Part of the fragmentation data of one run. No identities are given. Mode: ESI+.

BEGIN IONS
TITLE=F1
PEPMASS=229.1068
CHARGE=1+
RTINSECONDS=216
54.9990 15
56.9820 10
68.9520 28
83.0550 9
85.0360 4
88.0321 10
94.9991 13
97.1210 5
100.0971 100
101.1140 5
104.9620 5
108.0370 60
109.0400 10
114.1310 11
114.9181 6
123.0261 6
151.0260 9
172.9810 4
END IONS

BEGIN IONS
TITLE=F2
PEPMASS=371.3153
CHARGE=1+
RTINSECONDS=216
72.9800 82
73.9790 17
74.9671 17
90.9990 100
93.0581 19
100.9620 30
112.1100 36
129.0721 53
168.9861 22
271.1771 20
284.8790 24
285.2271 38
286.7870 71
287.1400 50
301.0620 30
302.9400 18
355.1591 52
357.0620 57
END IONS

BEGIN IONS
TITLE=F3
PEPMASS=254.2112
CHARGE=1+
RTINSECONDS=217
56.9270 71
59.0011 54
81.9900 46
86.9800 92
95.0491 97
97.0420 40
109.0331 44
110.1371 45
120.0301 56
123.1351 51
140.9461 98
144.9360 77
172.1961 83
193.9700 57
198.0220 100
208.9930 47
226.0600 80
236.2310 98
END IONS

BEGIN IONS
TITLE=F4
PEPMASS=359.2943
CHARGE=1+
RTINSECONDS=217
54.9760 6
56.9761 2
73.0720 2
81.0300 1
95.0920 1
99.0041 100
100.0721 37
153.0130 1
176.9730 5
207.0960 2
225.0760 2
226.0931 3
237.9280 3
269.0400 3
270.0811 17
296.2411 1
325.1100 2
341.3460 4
END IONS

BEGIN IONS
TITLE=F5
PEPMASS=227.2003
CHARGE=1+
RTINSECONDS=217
55.9850 100
57.0321 35
59.9380 42
69.0010 24
70.9710 17
72.9510 57
73.9761 16
81.0250 16
83.0430 61
84.0020 98
88.0991 32
95.0740 41
97.0531 31
109.0680 13
140.9660 13
200.0580 30
210.1241 36
217.8871 13
END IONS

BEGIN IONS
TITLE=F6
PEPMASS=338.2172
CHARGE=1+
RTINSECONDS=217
56.9471 7
58.9801 9
68.9180 10
70.9110 7
85.0061 10
86.9910 12
96.9330 10
101.0350 100
111.0380 27
141.9330 9
143.1730 7
170.9280 7
176.0930 10
177.8351 7
203.1150 6
210.1130 14
245.0791 7
320.3021 9
END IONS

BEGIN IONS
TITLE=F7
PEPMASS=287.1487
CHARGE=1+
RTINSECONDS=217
54.9440 36
56.9451 16
68.9750 53
71.0930 15
85.0670 13
98.9870 100
111.0240 51
124.9260 20
160.9640 13
162.0450 21
162.9200 21
175.0010 18
184.9400 14
199.0680 12
215.0660 19
217.9801 20
245.1441 15
269.2570 24
END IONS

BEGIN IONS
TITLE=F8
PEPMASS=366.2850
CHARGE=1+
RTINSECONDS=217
58.9450 63
88.0880 20
98.9640 17
101.0180 100
114.9970 86
137.9450 24
142.0000 20
150.8090 19
153.8140 19
157.1990 79
184.0190 21
211.1140 18
284.2630 19
304.0981 17
313.1340 16
320.9411 18
331.1190 23
348.0150 37
END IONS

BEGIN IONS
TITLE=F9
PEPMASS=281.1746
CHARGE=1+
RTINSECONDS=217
56.9661 53
72.9931 63
81.0090 41
85.0560 31
90.9880 53
95.0310 29
97.1040 18
109.0420 36
123.0870 23
137.0260 18
149.0590 25
150.0331 24
151.0001 51
234.9700 18
252.9601 21
263.0471 20
265.0121 59
266.9580 100
END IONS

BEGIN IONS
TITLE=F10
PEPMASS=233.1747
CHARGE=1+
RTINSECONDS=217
56.9501 100
58.9280 67
68.9751 25
94.9980 27
105.0790 36
107.1090 38
121.0790 34
134.8220 25
145.0810 31
159.0840 24
173.1930 29
176.9870 25
187.1970 34
189.2001 26
190.9910 38
205.1241 38
214.9511 39
218.0880 23
END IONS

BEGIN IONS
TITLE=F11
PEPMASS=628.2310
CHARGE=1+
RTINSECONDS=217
73.0280 29
222.0560 38
222.9680 35
223.2800 39
227.0750 100
239.1180 51
241.0610 45
265.0710 29
295.1041 62
297.1520 35
299.0520 45
301.1110 81
301.8611 29
355.0820 81
371.0840 40
428.9401 50
609.2250 29
610.2540 27
END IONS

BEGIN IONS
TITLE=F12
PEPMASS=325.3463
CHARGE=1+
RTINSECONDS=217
56.9120 100
58.9331 25
69.0121 76
70.9880 47
80.8910 46
85.0910 41
86.0390 26
97.0790 50
100.9990 33
106.9830 55
111.0680 24
123.0930 26
133.1570 28
134.9430 29
183.9381 27
185.1041 29
255.0980 28
307.3020 70
END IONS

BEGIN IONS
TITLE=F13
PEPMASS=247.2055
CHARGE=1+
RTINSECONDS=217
57.0030 30
69.0110 20
81.0810 18
100.1170 37
105.0270 23
107.0930 19
109.1050 23
114.9970 28
119.0811 24
123.1320 20
133.0410 20
139.9741 20
162.9710 22
175.1350 18
211.1220 23
219.1750 24
223.9920 100
229.1320 26
END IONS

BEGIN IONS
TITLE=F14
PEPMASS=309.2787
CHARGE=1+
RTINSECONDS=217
56.9450 20
58.9961 100
85.0150 2
95.0840 4
97.0490 4
98.8960 2
101.0031 2
109.0060 2
111.0020 3
117.0760 12
122.9670 17
127.1370 2
150.8801 3
153.0040 3
181.0901 2
212.9450 3
291.1351 3
292.1620 2
END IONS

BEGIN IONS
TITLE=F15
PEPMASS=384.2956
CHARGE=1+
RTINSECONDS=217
59.0300 100
71.0710 17
72.9240 18
81.0981 22
84.9851 34
85.8960 21
88.0181 17
99.0161 17
117.1120 21
129.1281 18
174.8680 19
175.2011 37
210.2401 19
239.3020 25
260.7440 17
261.0790 27
263.1270 39
266.1850 17
END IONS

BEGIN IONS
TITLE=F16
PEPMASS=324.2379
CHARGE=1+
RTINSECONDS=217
56.9151 40
58.9230 84
71.0820 43
83.0201 27
86.9520 71
97.1200 30
101.0510 100
107.0921 31
110.0660 40
114.8540 30
123.0931 24
145.0470 23
166.1470 32
212.0571 27
217.0241 31
251.7820 24
263.8871 34
289.1830 41
END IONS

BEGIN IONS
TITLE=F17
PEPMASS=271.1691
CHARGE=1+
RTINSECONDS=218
54.9680 25
56.9610 43
70.9901 17
81.0640 23
85.0290 18
88.0570 68
96.9781 13
111.0340 17
119.0571 13
130.1581 50
132.8600 23
135.1400 19
142.0641 100
147.1201 16
158.9521 15
225.2770 17
229.0470 31
253.1410 19
END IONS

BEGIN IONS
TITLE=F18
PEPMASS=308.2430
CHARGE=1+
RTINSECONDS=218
56.9271 63
58.9940 46
72.9861 14
74.9231 9
89.0091 12
94.8570 8
99.0170 6
101.0330 100
115.0770 9
117.1600 20
121.0100 49
122.1220 24
140.0150 6
213.0970 8
213.9831 18
247.9910 9
249.1391 9
273.2841 8
END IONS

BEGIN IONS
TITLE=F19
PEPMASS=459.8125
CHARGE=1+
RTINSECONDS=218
72.9540 23
91.0360 26
149.0670 44
150.1660 32
167.0140 36
168.0790 29
222.0440 70
224.9470 100
226.0350 18
226.9191 19
239.1610 44
240.0150 48
296.1830 34
298.9581 28
299.8710 20
300.2080 39
421.5040 18
439.9191 29
END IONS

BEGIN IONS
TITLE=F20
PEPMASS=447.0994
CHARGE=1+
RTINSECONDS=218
56.9560 19
71.0340 16
72.9800 15
91.0371 23
98.9821 40
100.0551 19
148.9400 97
167.0121 28
225.1610 11
332.0261 6
342.9460 21
344.9131 7
358.9780 14
359.7080 6
360.0210 10
360.9840 100
361.6561 5
431.1930 5
END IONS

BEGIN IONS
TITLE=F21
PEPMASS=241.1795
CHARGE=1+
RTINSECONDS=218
54.9750 80
56.9310 84
69.0140 100
71.0191 59
83.0370 97
84.9931 46
95.0940 55
97.0450 89
104.9910 88
109.0960 46
111.1241 48
121.0810 47
122.9750 41
156.9361 51
158.9250 39
195.0690 38
197.1890 35
223.1510 94
END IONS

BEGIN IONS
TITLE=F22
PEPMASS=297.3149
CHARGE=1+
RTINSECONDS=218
54.9000 35
56.9591 31
68.9540 14
70.9920 18
72.9750 25
81.0360 20
83.0841 10
84.9950 9
93.0280 13
94.9771 10
111.0200 12
123.0930 12
224.9470 29
226.1430 12
227.0710 100
228.9050 16
280.9221 10
283.0590 18
END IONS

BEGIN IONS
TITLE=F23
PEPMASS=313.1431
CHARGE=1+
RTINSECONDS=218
54.8960 48
56.9331 32
71.0640 24
81.0350 38
90.9631 100
91.9480 59
93.0950 23
97.1330 22
121.0940 43
139.0850 88
149.0150 69
150.0560 32
151.0071 24
185.1160 25
203.1600 85
225.0890 26
226.1310 59
297.0081 17
END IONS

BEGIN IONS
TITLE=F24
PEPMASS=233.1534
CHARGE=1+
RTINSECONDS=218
56.9851 100
58.9210 90
93.0750 54
95.0911 42
100.0950 36
106.9751 46
108.9980 51
121.0790 61
131.0270 41
149.0710 37
159.1210 45
173.0050 59
175.0171 30
187.1321 40
191.1440 82
204.9390 31
214.8940 32
215.2340 61
END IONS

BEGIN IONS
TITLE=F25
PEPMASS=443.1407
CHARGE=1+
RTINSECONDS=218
57.0350 9
71.0530 14
139.0910 14
149.0830 3
157.0810 1
167.0120 2
185.0520 29
203.0571 100
221.0941 3
221.9820 2
238.9740 5
239.8200 2
240.1520 1
315.2491 3
END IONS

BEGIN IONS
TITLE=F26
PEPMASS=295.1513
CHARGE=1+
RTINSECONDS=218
56.9300 7
58.9760 2
73.0411 19
84.9921 2
91.1171 21
95.0510 1
97.0811 1
121.0620 1
123.1101 1
137.0860 2
193.0680 1
221.0120 1
225.0270 100
227.0201 17
228.9530 2
239.0610 1
277.0210 1
END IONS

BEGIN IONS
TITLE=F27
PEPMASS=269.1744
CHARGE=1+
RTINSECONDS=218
56.9680 12
68.9920 8
71.0190 3
81.0610 6
83.0751 7
84.9811 4
97.1010 6
99.0380 100
109.0130 3
111.0960 2
121.1410 2
123.1101 3
125.0881 2
138.9680 4
195.0000 3
208.9611 3
213.0370 3
251.2070 2
END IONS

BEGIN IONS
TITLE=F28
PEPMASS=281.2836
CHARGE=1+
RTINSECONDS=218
56.9261 39
71.0461 24
73.0370 69
81.1080 18
83.0130 22
85.0220 11
91.0470 41
97.0550 15
105.1240 13
109.1090 24
120.9740 16
123.1380 17
149.0411 18
150.1640 12
150.9420 45
228.9870 14
264.8360 21
267.0200 100
END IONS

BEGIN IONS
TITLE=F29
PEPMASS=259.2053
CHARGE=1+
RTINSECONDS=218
57.0080 55
80.9831 36
98.9300 30
101.0360 68
111.0800 90
122.9690 40
129.0921 65
135.1191 32
146.9711 26
158.9210 96
166.9250 60
172.9260 29
175.0200 45
183.0370 61
212.9130 52
215.0200 100
217.1310 46
231.1371 31
END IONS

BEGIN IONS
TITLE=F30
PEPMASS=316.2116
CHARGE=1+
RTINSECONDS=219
80.9670 100
91.0831 48
92.1160 50
111.0410 46
121.0030 39
139.1350 79
149.0440 98
150.0160 41
151.0430 66
184.9920 36
203.1791 54
216.0060 63
225.9631 34
226.9871 55
228.0941 46
260.1400 74
281.1821 40
298.1460 54
END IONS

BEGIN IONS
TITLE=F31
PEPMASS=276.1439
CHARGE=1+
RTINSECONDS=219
57.0161 9
85.0891 9
87.9790 9
99.0820 100
100.9980 11
104.9631 10
111.1070 12
152.8800 9
159.0660 8
199.1551 8
201.9531 13
204.1411 24
216.9200 14
222.0571 19
227.0770 8
234.1590 11
258.0700 24
258.9460 8
END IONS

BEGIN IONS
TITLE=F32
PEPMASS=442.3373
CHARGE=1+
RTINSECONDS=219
59.0320 18
84.1120 6
95.0620 8
98.9560 100
99.9601 51
116.9181 7
143.0000 7
181.9840 7
242.0540 10
284.9530 7
290.1870 6
301.0710 23
335.3000 10
352.1840 8
352.7751 12
353.2390 27
371.2451 11
424.2780 42
END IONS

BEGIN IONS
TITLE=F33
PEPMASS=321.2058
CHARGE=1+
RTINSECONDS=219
57.0311 10
68.9731 19
84.9780 10
98.9890 100
105.0110 9
106.9620 11
109.0980 14
111.0660 9
121.1311 49
123.1010 14
131.1260 10
163.0810 10
165.0271 9
171.1641 16
189.0820 16
275.1841 15
285.1411 15
303.1121 20
END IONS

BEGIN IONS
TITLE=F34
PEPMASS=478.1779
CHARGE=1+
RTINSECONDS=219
149.0550 50
167.0540 35
169.0300 22
221.1910 54
223.1120 57
224.9881 54
226.0260 21
227.0760 49
239.0670 49
240.0641 21
241.0500 61
295.9491 22
297.1180 49
299.0851 30
300.7950 21
301.2200 41
314.9670 21
371.1890 100
END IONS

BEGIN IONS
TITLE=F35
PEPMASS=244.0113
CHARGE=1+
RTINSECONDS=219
54.9790 80
72.9621 26
83.0800 100
84.9410 6
112.0420 13
113.9471 3
129.9430 5
132.0530 7
157.9010 8
159.9790 34
162.0390 3
170.0420 4
172.0550 3
187.9690 4
214.0631 4
215.9890 14
226.0671 8
234.0631 5
END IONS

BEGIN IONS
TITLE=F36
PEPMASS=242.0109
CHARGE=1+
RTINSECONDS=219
54.9881 8
70.9430 6
82.9661 9
85.0411 7
86.0370 64
106.0160 6
113.9860 29
126.0250 45
141.8851 10
157.9861 100
159.9790 53
175.9500 27
177.9501 8
198.0130 7
199.9311 11
214.0211 13
215.9540 95
224.2231 10
END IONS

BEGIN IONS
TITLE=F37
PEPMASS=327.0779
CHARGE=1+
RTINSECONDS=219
56.8990 13
72.9171 12
85.1081 8
90.9481 7
98.9610 41
125.0591 7
154.1160 8
174.8181 7
215.8391 7
221.0941 100
225.0500 49
227.0610 7
229.1890 13
233.9571 10
239.0760 100
252.0010 9
275.1150 7
310.9560 8
END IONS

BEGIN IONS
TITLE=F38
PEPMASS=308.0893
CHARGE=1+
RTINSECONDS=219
56.9500 97
58.9830 96
72.9550 31
84.9590 18
89.0790 41
99.1010 32
101.1080 100
109.0681 15
114.8700 39
120.9820 72
122.0181 68
166.9471 19
194.9910 17
214.0761 29
224.0870 16
249.0730 37
290.2630 19
291.1430 17
END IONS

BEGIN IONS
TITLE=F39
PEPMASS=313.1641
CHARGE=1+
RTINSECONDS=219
54.9240 68
56.9701 4
78.9490 3
81.0210 41
90.9700 100
91.9881 59
99.0460 8
100.0910 2
109.0620 1
111.0221 2
123.1060 2
148.9641 47
149.9751 34
152.9550 4
224.0860 1
225.0591 86
226.1840 3
END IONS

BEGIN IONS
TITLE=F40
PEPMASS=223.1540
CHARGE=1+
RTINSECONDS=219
56.9551 4
72.9861 13
74.0080 2
74.9951 6
81.0630 2
91.0711 13
93.0290 6
95.0440 2
105.0311 2
108.9750 2
121.0620 5
135.1000 2
148.9680 100
163.0821 2
177.0220 7
187.0761 2
205.1141 4
208.9610 7
END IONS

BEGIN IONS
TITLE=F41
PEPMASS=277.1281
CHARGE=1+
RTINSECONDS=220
56.9490 17
95.0241 8
109.0830 10
123.0780 8
133.0621 12
135.0720 9
157.0010 36
159.1050 21
171.0450 14
175.0910 8
177.1470 15
179.1171 15
183.1140 8
199.1280 7
217.1521 7
221.0750 31
235.1740 100
259.0851 6
END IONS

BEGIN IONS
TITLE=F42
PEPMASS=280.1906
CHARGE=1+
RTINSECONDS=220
57.0590 15
57.9691 5
59.9390 4
86.9981 4
97.0810 2
101.0300 13
104.9751 2
120.1120 4
120.9340 3
123.0481 2
142.1741 2
149.0140 100
149.9210 94
162.9951 2
171.0201 2
206.9720 8
245.2010 2
262.3210 4
END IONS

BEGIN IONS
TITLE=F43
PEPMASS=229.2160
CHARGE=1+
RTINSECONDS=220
54.8971 7
56.9710 3
69.0990 17
81.0070 2
88.0430 6
95.0951 3
97.1060 3
100.1090 100
101.0571 2
104.9900 3
107.9911 22
109.0310 3
114.0891 10
115.0850 7
150.9850 5
171.1460 2
201.0340 2
211.1180 2
END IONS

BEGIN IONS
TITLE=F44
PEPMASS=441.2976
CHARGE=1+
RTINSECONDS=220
58.9370 16
98.9920 100
99.9520 23
150.9240 5
175.1400 8
212.1270 5
219.1451 5
233.0790 10
242.0290 8
301.2180 6
316.1341 6
321.1660 6
324.0000 7
335.1550 13
351.9990 10
353.0340 63
398.1580 5
424.3210 9
END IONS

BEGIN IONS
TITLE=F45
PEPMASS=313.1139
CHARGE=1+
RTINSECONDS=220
54.9790 45
55.9520 22
57.0040 29
71.0690 30
80.9920 33
82.0630 15
91.0741 100
91.9980 42
93.0461 34
111.0500 16
139.0831 68
148.9581 87
149.9400 28
150.9880 22
203.0130 64
225.1470 28
226.1290 78
226.8990 22
END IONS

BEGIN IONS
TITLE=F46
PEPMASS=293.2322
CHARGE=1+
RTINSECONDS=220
58.9590 17
69.0590 4
82.9410 7
85.0141 5
95.0340 4
101.0580 100
107.1420 6
123.0370 12
137.0920 6
149.0610 23
159.1261 4
162.9640 5
167.0401 4
221.9320 5
229.1631 4
265.1100 4
274.9321 6
275.2980 5
END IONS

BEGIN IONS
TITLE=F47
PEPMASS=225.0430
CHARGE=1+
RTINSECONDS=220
56.9110 4
69.0380 5
72.9850 37
78.9990 2
81.0610 4
83.0820 100
84.9680 3
91.0070 2
93.1150 3
95.0700 4
107.1301 4
109.0860 3
111.1060 2
121.1260 5
123.0920 6
135.1390 2
149.0480 3
209.1091 10
END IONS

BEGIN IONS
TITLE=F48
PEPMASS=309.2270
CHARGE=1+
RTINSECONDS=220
56.9970 8
58.9731 4
69.0020 6
70.9830 4
73.0670 15
80.9550 2
84.9871 2
91.0141 17
97.0890 3
101.1300 2
145.0101 3
161.0720 2
221.1360 72
224.9890 34
227.0700 5
238.2320 3
239.0220 100
251.1421 3
END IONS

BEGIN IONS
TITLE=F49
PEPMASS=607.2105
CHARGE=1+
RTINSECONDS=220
167.0071 51
221.0780 72
222.1151 70
224.8401 69
226.1800 23
227.2330 19
239.0700 100
239.9151 100
298.8850 22
299.8730 35
307.3440 15
313.0440 19
333.8320 16
358.8300 16
368.0570 18
368.8690 21
536.2321 28
590.6760 14
END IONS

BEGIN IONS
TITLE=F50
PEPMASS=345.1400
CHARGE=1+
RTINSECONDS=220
87.0510 26
98.9691 100
108.0150 65
111.0230 11
135.0400 12
157.0030 12
163.0180 9
163.8721 10
185.0471 15
203.9641 14
222.1460 18
223.0411 36
269.2310 11
308.0140 9
311.0950 11
318.0271 12
328.2000 13
329.2360 10
END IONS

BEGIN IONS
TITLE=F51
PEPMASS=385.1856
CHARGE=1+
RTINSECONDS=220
73.0061 16
91.1060 17
99.0700 16
149.0260 14
150.0270 17
167.0921 14
218.9230 33
220.9510 14
222.0181 26
225.0450 82
226.1160 100
228.0390 13
239.0820 24
240.0361 52
244.8950 38
262.9861 18
299.9241 15
300.2991 15
END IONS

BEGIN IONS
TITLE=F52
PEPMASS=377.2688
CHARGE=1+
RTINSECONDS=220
56.9841 56
85.1100 67
100.0530 90
117.1151 81
123.0371 54
138.9500 60
148.8860 66
159.2040 43
163.0551 100
229.2010 42
255.7120 57
259.2961 45
261.3170 46
273.3011 52
284.8730 61
289.2790 45
303.0610 40
359.2130 86
END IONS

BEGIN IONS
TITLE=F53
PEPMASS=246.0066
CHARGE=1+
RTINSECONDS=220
54.9791 11
68.9771 55
81.1080 7
83.0440 12
97.0100 14
99.0870 9
109.0500 7
111.0971 6
112.0380 7
113.9611 12
115.0670 100
133.9720 7
141.1200 8
161.9881 42
215.9690 7
217.9160 11
218.2500 8
229.1391 6
END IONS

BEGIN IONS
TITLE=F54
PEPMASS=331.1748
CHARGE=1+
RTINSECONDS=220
54.9580 10
73.0931 5
80.9990 4
83.0790 4
91.0420 10
98.9960 100
108.1380 38
116.8950 6
148.9610 7
176.8661 4
215.0210 4
228.8270 7
229.2091 6
233.2941 4
237.8370 4
270.9340 14
313.2570 6
331.1720 26
END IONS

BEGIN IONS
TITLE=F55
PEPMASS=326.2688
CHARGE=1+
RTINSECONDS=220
57.0230 30
58.9161 100
71.0160 27
82.8910 8
85.0340 19
88.0230 18
99.1311 8
111.0990 10
117.0681 16
121.0830 30
167.1740 7
181.0911 6
182.9020 12
186.0091 6
205.0620 6
218.9960 6
298.2220 10
309.1750 10
END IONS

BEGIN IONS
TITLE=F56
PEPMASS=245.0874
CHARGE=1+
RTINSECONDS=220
54.9200 43
55.9161 20
56.9270 14
73.9950 10
82.9940 26
84.0700 42
85.9800 12
94.8610 10
99.0860 49
114.0010 12
144.8831 35
161.0200 64
162.9230 100
204.0961 52
216.9910 45
219.0150 13
222.0830 58
226.9891 16
END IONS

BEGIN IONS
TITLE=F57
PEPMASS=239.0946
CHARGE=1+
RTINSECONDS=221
44.9240 41
57.0490 26
58.9230 17
72.9991 40
83.0860 16
85.9561 17
89.0010 31
91.0550 17
92.1121 30
123.1360 14
126.0090 24
130.8621 17
152.0411 15
156.1000 24
158.0140 54
174.0241 15
184.2230 18
222.0450 100
END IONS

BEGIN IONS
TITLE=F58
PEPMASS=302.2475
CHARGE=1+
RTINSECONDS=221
54.9620 8
56.9810 2
57.8941 2
69.0680 2
71.0900 2
83.0280 2
85.0600 2
95.0681 2
98.9290 100
104.9710 2
107.0690 3
123.0221 3
141.0471 11
161.9931 2
163.1750 1
202.2070 2
213.1070 17
243.1150 3
END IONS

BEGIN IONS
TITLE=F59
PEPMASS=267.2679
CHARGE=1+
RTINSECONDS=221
56.9241 100
69.0740 41
71.0290 34
81.0040 33
83.0920 36
84.9441 50
95.0450 41
99.1270 85
105.0200 28
109.0930 54
123.0450 37
125.0220 28
149.0061 46
150.8180 28
161.0550 32
164.9570 36
243.8980 30
249.1760 99
END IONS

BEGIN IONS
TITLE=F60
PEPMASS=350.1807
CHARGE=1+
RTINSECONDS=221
98.9800 100
113.1100 26
119.1280 34
133.1541 31
134.9750 21
147.0120 55
148.0500 31
170.9690 76
182.9400 23
195.8291 19
209.1960 68
228.8360 28
229.1470 20
230.1591 41
264.1481 25
271.9991 19
332.0760 21
336.2461 36
END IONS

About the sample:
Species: Homo sapiens
Instrument: Orbitrap Eclipse
Method: MS/MS in quadrupole linear ion trap
Material: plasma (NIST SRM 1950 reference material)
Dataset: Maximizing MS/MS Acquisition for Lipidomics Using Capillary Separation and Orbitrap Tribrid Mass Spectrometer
